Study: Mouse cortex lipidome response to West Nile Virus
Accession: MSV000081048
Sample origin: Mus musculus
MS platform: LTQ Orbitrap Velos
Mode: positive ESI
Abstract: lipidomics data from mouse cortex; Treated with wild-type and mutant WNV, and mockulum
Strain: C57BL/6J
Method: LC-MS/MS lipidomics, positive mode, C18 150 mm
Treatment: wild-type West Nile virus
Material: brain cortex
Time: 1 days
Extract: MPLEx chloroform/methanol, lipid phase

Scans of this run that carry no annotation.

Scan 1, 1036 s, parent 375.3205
FAINT (<5%): 79.0963, 97.0766, 152.0691, 284.2917, 330.1184
MODERATE (5-25%): 93.0583, 107.0619, 109.0647, 111.0303, 117.0628, 125.0287, 142.0418, 153.0232, 155.0324, 170.0657, 171.0454, 173.1593, 216.0655, 217.1146
INTENSE (>25%): 135.0061, 172.0428, 188.0110

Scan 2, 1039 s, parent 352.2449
FAINT (<5%): 250.1927
MODERATE (5-25%): 141.0415, 154.1052, 164.0716, 192.1177, 201.1223, 208.2254, 211.1988, 212.0106, 234.1953, 251.2051, 293.6989, 323.3287, 335.2285
INTENSE (>25%): 165.0448, 193.1573, 194.1278, 210.0098, 278.0912, 306.1473, 334.3271, 350.2507

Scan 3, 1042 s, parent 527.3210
FAINT (<5%): 135.1004, 149.0997, 163.0802
MODERATE (5-25%): 386.2979, 469.3749, 484.2420, 509.3216
INTENSE (>25%): 191.0573, 398.1270, 454.2385, 510.3189

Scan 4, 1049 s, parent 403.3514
FAINT (<5%): 94.9323, 110.9582, 128.9524, 144.1481, 183.1853, 189.7899, 205.9362, 267.8167
MODERATE (5-25%): 135.0798, 268.2986, 269.3048
INTENSE (>25%): 283.2630, 284.2660

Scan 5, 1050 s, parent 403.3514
FAINT (<5%): 142.0220, 163.1278, 249.1140, 263.3066, 277.1701, 285.0981, 309.2625, 333.0479, 339.2098, 361.0674
MODERATE (5-25%): 178.8378, 255.1770, 340.2938, 343.2666, 357.1085, 371.3100, 386.3080
INTENSE (>25%): 283.2038, 284.2114, 329.1758, 358.4211, 385.2600

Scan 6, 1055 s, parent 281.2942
FAINT (<5%): 97.1284, 169.0495, 245.2936, 247.0061
MODERATE (5-25%): 166.0206, 225.1039, 227.1221, 246.2028
INTENSE (>25%): 263.2090, 264.2032

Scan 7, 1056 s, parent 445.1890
FAINT (<5%): 159.0182, 185.1404, 233.0297, 283.1718, 385.1168, 400.4179, 410.2790, 413.1432, 426.2163
MODERATE (5-25%): 215.0926, 241.0973, 279.1302, 332.9676, 341.0583, 353.1497, 401.3155, 427.2820, 428.4276
INTENSE (>25%): 271.1183, 335.0870, 389.1044, 429.0756

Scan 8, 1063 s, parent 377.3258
FAINT (<5%): 317.1064, 331.7329, 360.3096
MODERATE (5-25%): 71.0680, 95.0086, 133.1084, 157.0482, 163.1921, 205.0615, 223.1200, 235.0219, 259.1890, 305.2265, 321.9733, 333.2062, 335.1179, 345.2689, 359.3959
INTENSE (>25%): 177.1192, 195.1108, 321.0935

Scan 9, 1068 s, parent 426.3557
FAINT (<5%): 144.1235, 153.1490, 163.1351, 167.1326, 199.1089, 213.0717, 408.2741, 409.2690, 417.8978
MODERATE (5-25%): 157.1142, 227.1464, 241.1417, 247.3071, 255.1334, 269.2052, 283.1575, 297.1359, 311.2046, 325.2498, 381.3215
INTENSE (>25%): 265.2367, 367.2677

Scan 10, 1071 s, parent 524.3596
FAINT (<5%): 104.1068, 506.3494, 524.3624
MODERATE (5-25%): 186.0772
INTENSE (>25%): 184.0728, 185.0765

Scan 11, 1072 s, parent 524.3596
FAINT (<5%): 496.3496, 504.3392, 507.0912
MODERATE (5-25%): 186.0127
INTENSE (>25%): 184.0044, 185.0128, 506.3538

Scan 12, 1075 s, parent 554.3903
FAINT (<5%): 509.5426, 537.4387
MODERATE (5-25%): 536.2883
INTENSE (>25%): 413.3218, 496.3464

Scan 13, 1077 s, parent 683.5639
MODERATE (5-25%): 172.1484, 210.1419, 228.0906, 269.2112, 276.1978, 277.1856, 286.2412, 292.2647, 355.3158, 386.2199, 607.5642, 665.4888, 666.3257
INTENSE (>25%): 198.1642, 256.1694, 280.2126, 294.1588, 296.2103, 354.2751, 498.4258, 625.5859, 633.4106

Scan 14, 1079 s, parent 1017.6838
FAINT (<5%): 478.3280, 522.3545
MODERATE (5-25%): 104.1068, 496.3387
INTENSE (>25%): 184.0729

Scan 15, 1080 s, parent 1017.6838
FAINT (<5%): 496.9963, 523.3600, 536.5184, 958.7114
MODERATE (5-25%): 478.3492, 504.3638, 510.3858, 679.4208
INTENSE (>25%): 496.3550, 522.3596, 625.4247

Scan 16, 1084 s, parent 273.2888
INTENSE (>25%): 105.0699, 119.0838, 147.1163, 163.1103, 196.1116, 201.0458, 245.2246, 255.1742

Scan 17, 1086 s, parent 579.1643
FAINT (<5%): 279.0814, 497.2097, 561.6296, 571.0435
MODERATE (5-25%): 335.1394, 433.1432, 523.1064, 570.1657
INTENSE (>25%): 549.1443

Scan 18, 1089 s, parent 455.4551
FAINT (<5%): 228.1511, 237.9639, 251.0756, 280.1414, 310.2850, 315.1950, 316.1536, 363.1605, 371.2245, 379.1633, 412.1948, 414.2540, 424.3485, 425.8068
MODERATE (5-25%): 321.0721, 393.3326, 396.3247, 410.4196, 438.2930, 439.3014
INTENSE (>25%): 271.1603, 411.2437

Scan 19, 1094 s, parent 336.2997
MODERATE (5-25%): 89.0320, 115.0998, 139.0800, 185.0079, 196.2024, 209.0742, 234.1848, 240.0809, 253.9158, 262.2470, 276.1803, 277.2888, 278.0740, 279.2153, 280.0106, 284.2003, 290.2942, 291.2064, 294.1412, 300.3064
INTENSE (>25%): 318.2874, 319.2179

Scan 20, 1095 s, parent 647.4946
FAINT (<5%): 319.2684, 461.5034, 561.5294, 587.3250
MODERATE (5-25%): 184.0628, 194.1222, 220.0813, 233.0153, 250.0819, 280.1074, 334.2584, 352.2726, 379.2483, 491.4120, 547.4626, 588.3736, 589.3693, 629.3366
INTENSE (>25%): 318.2146, 320.2810, 350.1990, 647.5002

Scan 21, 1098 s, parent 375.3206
FAINT (<5%): 111.0498, 153.0330, 330.2195, 357.2608
MODERATE (5-25%): 107.0642, 109.0551, 125.0142, 134.9741, 170.0589, 171.0221, 173.0585, 261.1408, 284.1960
INTENSE (>25%): 142.0493, 154.9909, 172.0470, 188.0329, 216.0454, 217.1004

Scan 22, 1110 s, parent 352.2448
FAINT (<5%): 111.1466, 142.0147, 152.1411, 156.1121, 157.1324, 165.1804, 194.1944, 209.1031, 266.1908, 266.9843, 280.1132, 292.3283, 294.0607, 316.1096, 336.7815
MODERATE (5-25%): 279.2303, 282.1111, 293.2117
INTENSE (>25%): 310.1425, 334.3065, 335.3825

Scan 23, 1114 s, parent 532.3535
FAINT (<5%): 319.1082, 532.3496
MODERATE (5-25%): 391.3101
INTENSE (>25%): 375.1709, 431.2335, 487.2960

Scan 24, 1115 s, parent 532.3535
FAINT (<5%): 390.4087, 514.3115
MODERATE (5-25%): 391.2626, 431.1838
INTENSE (>25%): 487.2812

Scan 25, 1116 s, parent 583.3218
FAINT (<5%): 202.2572, 226.1436, 236.9834, 314.2769, 323.0139, 325.1525, 339.0744, 478.3669, 523.1185, 525.2697, 536.1045, 545.3445, 552.5835
MODERATE (5-25%): 155.0095, 167.9792, 341.3046
INTENSE (>25%): 437.2028, 498.2555

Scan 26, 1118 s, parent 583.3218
FAINT (<5%): 566.0243
MODERATE (5-25%): 498.3002
INTENSE (>25%): 341.2882, 565.2816

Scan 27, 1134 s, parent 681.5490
MODERATE (5-25%): 184.2227, 207.2028, 245.0320, 341.1791, 366.3316, 425.1148, 463.1725, 465.2917, 477.5040, 583.6362, 596.3394, 608.2385, 618.2095, 622.4073, 624.6888, 650.9252, 664.4072
INTENSE (>25%): 292.1580, 594.2900, 623.5210, 638.3738, 663.4341

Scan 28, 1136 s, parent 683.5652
MODERATE (5-25%): 437.2038, 623.3833, 638.3477, 651.5167
INTENSE (>25%): 184.1096, 210.1241, 219.1263, 228.2044, 256.1601, 280.2705, 294.1513, 354.2766, 418.1508, 465.1892, 498.3429, 585.7563, 602.6135, 620.0328, 624.5454, 625.5125, 665.5099, 666.5266

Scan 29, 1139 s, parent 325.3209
FAINT (<5%): 137.1046, 145.1592, 237.1647, 244.1621, 246.0397, 251.1519, 268.0982, 271.2426, 284.2224, 296.0483
MODERATE (5-25%): 151.1232, 217.1718, 235.2688, 265.2191, 267.2132, 269.3102, 280.3273, 281.2848, 294.3002, 308.1581
INTENSE (>25%): 253.1697, 307.1506

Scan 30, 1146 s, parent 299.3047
FAINT (<5%): 97.0066, 257.8981, 263.0646, 292.9784
MODERATE (5-25%): 151.1749, 163.1221, 165.0518, 191.1509, 199.1349, 201.2319, 211.0960, 225.1599, 227.0744, 228.0070, 243.1373, 245.2523, 251.1306, 283.2185
INTENSE (>25%): 253.1368, 264.2415, 281.2656, 282.2492

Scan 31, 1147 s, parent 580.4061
FAINT (<5%): 342.1168, 499.2230, 504.3743, 525.2864, 536.3716, 548.4517, 550.3964, 561.4465, 563.7947
MODERATE (5-25%): 251.1009, 364.2684, 465.4928, 466.3630, 517.4416, 520.4636, 523.5903, 524.2232
INTENSE (>25%): 184.0629, 439.3221, 522.3925, 535.3642, 562.4308

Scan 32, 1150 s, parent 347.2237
FAINT (<5%): 142.0885, 144.0847, 208.1447
MODERATE (5-25%): 170.0267
INTENSE (>25%): 205.9645, 264.0829, 330.1435

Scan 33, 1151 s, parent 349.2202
FAINT (<5%): 142.1096, 144.1916, 206.0289
MODERATE (5-25%): 170.0604, 207.0855, 265.0843, 331.1594
INTENSE (>25%): 208.0470, 266.1073, 332.1928

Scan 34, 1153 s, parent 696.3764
FAINT (<5%): 490.6542, 526.3870, 554.3574, 562.2508, 597.6212, 598.3681, 603.4321, 611.3104, 656.7869, 673.8626, 676.5104, 687.4424, 689.3297
MODERATE (5-25%): 524.4038, 555.4881, 573.3989, 640.1286, 652.3485, 653.3359, 677.7815, 678.4742
INTENSE (>25%): 651.2964

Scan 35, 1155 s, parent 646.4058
FAINT (<5%): 341.2963, 408.0988, 463.5408, 505.3817, 523.5094, 526.6176, 566.4787, 583.2732, 586.3511, 629.2994
MODERATE (5-25%): 465.2072, 466.2772, 561.2871, 587.4441, 628.3900
INTENSE (>25%): 183.9568

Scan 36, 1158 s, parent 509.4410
MODERATE (5-25%): 93.9385, 95.0853, 142.9905, 389.3039, 436.3476, 436.9059
INTENSE (>25%): 155.0100, 184.0730, 233.0833, 321.0287, 453.2155

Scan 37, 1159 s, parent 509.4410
FAINT (<5%): 184.1105, 329.1656, 338.2973, 351.6519, 367.2976, 368.3512, 448.5111, 449.4648, 463.2737, 466.2954, 477.2577
MODERATE (5-25%): 411.2485, 421.2892, 433.3784, 451.2338, 453.3393, 464.2308
INTENSE (>25%): 230.1159, 422.2251, 491.3520

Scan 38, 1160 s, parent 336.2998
FAINT (<5%): 109.0978, 204.2107, 238.1232, 240.0397, 272.3071, 290.3343, 291.2032, 294.8084
MODERATE (5-25%): 156.1313, 168.0376, 184.0766, 196.0255, 224.1642, 236.0607, 252.1316, 263.2272, 280.2715, 288.2413, 294.0925, 308.1451
INTENSE (>25%): 318.3170, 319.3406

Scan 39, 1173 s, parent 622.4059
FAINT (<5%): 381.2842, 394.0742, 424.0067, 443.4360, 481.1797, 605.1873
MODERATE (5-25%): 478.3719, 604.3035
INTENSE (>25%): 183.9795, 496.4405

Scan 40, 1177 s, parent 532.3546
FAINT (<5%): 281.1295, 487.2959
MODERATE (5-25%): 319.1088
INTENSE (>25%): 375.1711, 431.2335

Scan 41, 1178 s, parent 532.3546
FAINT (<5%): 487.9417
MODERATE (5-25%): 391.3065, 431.1726, 514.3099
INTENSE (>25%): 487.2480

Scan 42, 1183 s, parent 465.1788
FAINT (<5%): 113.1039, 420.2235, 447.3660
MODERATE (5-25%): 446.3476
INTENSE (>25%): 212.9856, 258.9580, 409.0591

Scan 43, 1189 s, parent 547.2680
FAINT (<5%): 164.9378, 281.9962, 308.1759, 340.3311, 467.3579, 479.5752, 483.3795, 485.3015, 497.1367, 501.4213, 503.9337, 538.4579
MODERATE (5-25%): 220.9255, 339.3096, 484.2581, 489.3900, 502.2370, 520.2581, 528.4589, 530.4312
INTENSE (>25%): 491.1797, 529.4454

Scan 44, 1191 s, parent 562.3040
FAINT (<5%): 489.2780, 547.0280, 552.8351, 553.9066
MODERATE (5-25%): 313.3164, 339.3615, 340.3964, 341.2621, 365.2181, 463.2744, 499.4578, 502.2447, 503.7218, 505.3219, 517.3795, 543.3590
INTENSE (>25%): 421.4042, 433.0837, 504.4062, 506.2008, 544.3052, 545.2806

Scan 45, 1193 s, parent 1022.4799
MODERATE (5-25%): 588.6937, 662.3611, 694.4000, 796.4150, 817.4263, 837.4982, 899.4650, 907.4796, 910.4316, 918.5636, 962.6422, 977.8055, 1004.6891, 1011.7715
INTENSE (>25%): 846.2736, 902.3781, 935.5674, 936.6007, 937.5616, 960.8507, 962.0251, 1004.0330

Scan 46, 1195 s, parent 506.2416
FAINT (<5%): 123.0944, 338.6779, 341.2931, 448.4541, 459.5436
MODERATE (5-25%): 198.9519, 241.1971, 283.0932, 373.3909, 433.0521, 461.8305, 463.4357, 490.0165
INTENSE (>25%): 365.3117, 461.1459, 488.4854, 489.3025

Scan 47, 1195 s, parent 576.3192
FAINT (<5%): 360.3604, 433.1532
MODERATE (5-25%): 133.0647, 263.1275
INTENSE (>25%): 119.0854

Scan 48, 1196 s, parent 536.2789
FAINT (<5%): 167.0552, 221.0845, 244.9966, 321.0286, 322.0322, 341.0175, 344.9753, 359.0286
MODERATE (5-25%): 149.0447, 184.0731, 281.0508, 299.0613, 323.0332, 377.0917, 378.0946, 415.0362, 433.1539
INTENSE (>25%): 379.0965, 434.1570, 435.1591

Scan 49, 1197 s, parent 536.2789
FAINT (<5%): 280.9718, 479.2561, 490.4140
MODERATE (5-25%): 433.1971, 480.1925, 491.2385, 503.1673, 519.0358
INTENSE (>25%): 434.1427, 435.1499

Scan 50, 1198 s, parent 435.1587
FAINT (<5%): 215.1437, 217.1451, 223.1125, 225.0643, 245.0368, 280.1991, 335.2512, 376.9537, 417.3871, 418.3252
MODERATE (5-25%): 246.0288, 246.9778, 279.1715, 281.1147, 321.0283, 322.1335, 324.9388, 337.2236
INTENSE (>25%): 322.9846, 378.1003, 379.0837

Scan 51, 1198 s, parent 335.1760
FAINT (<5%): 95.0661, 99.1245, 176.9157, 203.0544, 222.9976, 316.2592
MODERATE (5-25%): 123.0213, 207.0234, 215.1300, 256.1304, 277.1352, 283.1811, 305.3005
INTENSE (>25%): 243.1276, 271.0947, 279.2326, 281.0159

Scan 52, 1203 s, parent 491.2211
FAINT (<5%): 169.0923, 377.1399, 389.3474, 406.6877
MODERATE (5-25%): 472.5009, 473.5292
INTENSE (>25%): 378.2115, 379.1927, 434.0764, 435.2184

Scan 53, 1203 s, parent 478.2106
FAINT (<5%): 121.0984, 181.0870, 308.1756, 335.9541, 346.0677, 384.1937, 396.2757
MODERATE (5-25%): 95.0856, 127.1109, 136.9996, 137.0593, 155.0100, 184.0731, 195.0066, 244.9936, 377.0898, 391.1684
INTENSE (>25%): 433.1525

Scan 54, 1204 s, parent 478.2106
FAINT (<5%): 141.0400, 159.1474, 210.8931, 238.2045, 389.6752, 390.2936, 419.2334, 420.4077
MODERATE (5-25%): 341.2687, 342.2733, 459.3891, 460.3335, 461.3534
INTENSE (>25%): 433.1664

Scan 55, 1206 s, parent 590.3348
FAINT (<5%): 142.0641, 313.2289, 433.2713, 437.3657, 513.2614, 526.5521, 529.3535, 532.3565
MODERATE (5-25%): 390.3481, 434.3479, 435.2453, 485.2385, 527.3868, 545.4549, 546.3680, 547.3219, 554.5279, 555.5744, 571.4400
INTENSE (>25%): 449.3640, 572.4367, 573.4200

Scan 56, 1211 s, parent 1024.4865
INTENSE (>25%): 748.5958, 774.8040, 855.2235, 870.9797, 884.3685, 904.4708, 918.2743, 919.5315, 934.4207, 936.6289, 937.5470, 939.6078, 940.7644, 962.5818, 964.4984, 966.7335, 967.6105, 980.4631, 992.8390, 994.8737, 1005.5280, 1006.7189

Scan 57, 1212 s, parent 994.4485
MODERATE (5-25%): 593.4890, 738.3746, 797.5493, 809.4622, 835.7684, 874.6173, 935.6116, 943.4840, 959.6050, 962.7371
INTENSE (>25%): 729.6665, 730.6615, 731.6041, 906.5275, 907.5974, 908.8301, 909.6656, 951.5243, 958.6918, 975.6166, 976.5557, 977.3773

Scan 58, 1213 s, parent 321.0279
FAINT (<5%): 84.9971, 140.9530, 147.9177, 159.1964, 164.9213, 303.2247
MODERATE (5-25%): 161.1393, 175.0677, 239.0544, 254.9345
INTENSE (>25%): 146.9297, 222.9921, 240.9976

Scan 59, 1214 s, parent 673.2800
FAINT (<5%): 198.9919
MODERATE (5-25%): 185.0765, 331.0848, 387.1474, 505.0927, 673.2813
INTENSE (>25%): 184.0729, 561.1556, 617.2178

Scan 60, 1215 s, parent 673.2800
FAINT (<5%): 617.9554, 654.6033
MODERATE (5-25%): 184.0125, 561.1921, 655.5383
INTENSE (>25%): 617.2113
